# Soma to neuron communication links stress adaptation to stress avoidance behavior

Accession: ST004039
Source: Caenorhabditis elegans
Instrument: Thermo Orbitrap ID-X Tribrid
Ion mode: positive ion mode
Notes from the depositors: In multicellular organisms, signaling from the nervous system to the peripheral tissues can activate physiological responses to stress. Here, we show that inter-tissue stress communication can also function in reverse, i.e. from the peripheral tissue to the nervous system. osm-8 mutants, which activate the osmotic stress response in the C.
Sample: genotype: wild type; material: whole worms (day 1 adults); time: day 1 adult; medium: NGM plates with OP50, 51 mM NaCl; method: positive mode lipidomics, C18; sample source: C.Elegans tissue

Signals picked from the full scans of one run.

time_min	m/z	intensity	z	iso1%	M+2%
6.43	842.5901	3.9e5	1	48	-
6.43	488.3943	3.3e5	1	36	-
6.43	465.3181	3.2e5	1	31	-
6.43	818.4961	3.0e5	-	-	-
6.43	418.2797	2.4e5	-	-	-
6.43	294.1910	2.0e5	-	-	-
6.43	776.5420	2.0e5	-	-	-
6.43	466.3008	2.0e5	-	-	-
6.45	758.4752	9.3e5	1	47	15
6.45	798.5041	5.9e5	1	46	-
6.45	486.4515	4.7e5	-	-	-
6.45	312.3260	3.6e5	-	-	-
6.45	411.3831	2.5e5	-	-	-
6.48	538.3866	3.9e5	-	-	-
6.48	802.5955	2.8e5	-	-	-
6.48	814.5592	2.7e5	1	74	-
6.50	812.5432	2.6e5	1	70	-
6.50	688.4908	2.0e5	-	-	-
6.53	849.0219	3.6e5	-	-	-
6.53	1261.7871	2.1e5	2	138	-
6.53	385.3310	1.7e5	-	-	-
6.55	886.5963	4.9e5	1	31	-
6.55	826.4418	3.4e5	-	-	-
6.55	943.6519	3.2e5	1	52	-
6.58	838.5581	1.8e6	1	45	-
6.58	826.4710	7.7e5	1	59	-
6.58	338.3416	4.9e5	-	-	-
6.58	864.4939	4.0e5	1	46	-
6.58	927.6579	3.0e5	1	91	-
6.58	826.6490	1.9e5	-	-	-
6.60	383.3881	1.8e6	-	-	-
6.60	1250.2943	5.9e5	2	162	-
6.60	837.5283	5.9e5	2	111	-
6.60	913.6419	4.5e5	1	53	-
6.60	846.0128	2.6e5	-	-	-
6.60	827.1768	2.3e5	-	-	-
6.60	825.8906	2.2e5	-	-	-
6.60	658.5096	1.6e5	-	-	-
6.63	384.3915	8.1e5	-	-	-
6.66	885.5937	1.6e6	-	-	-
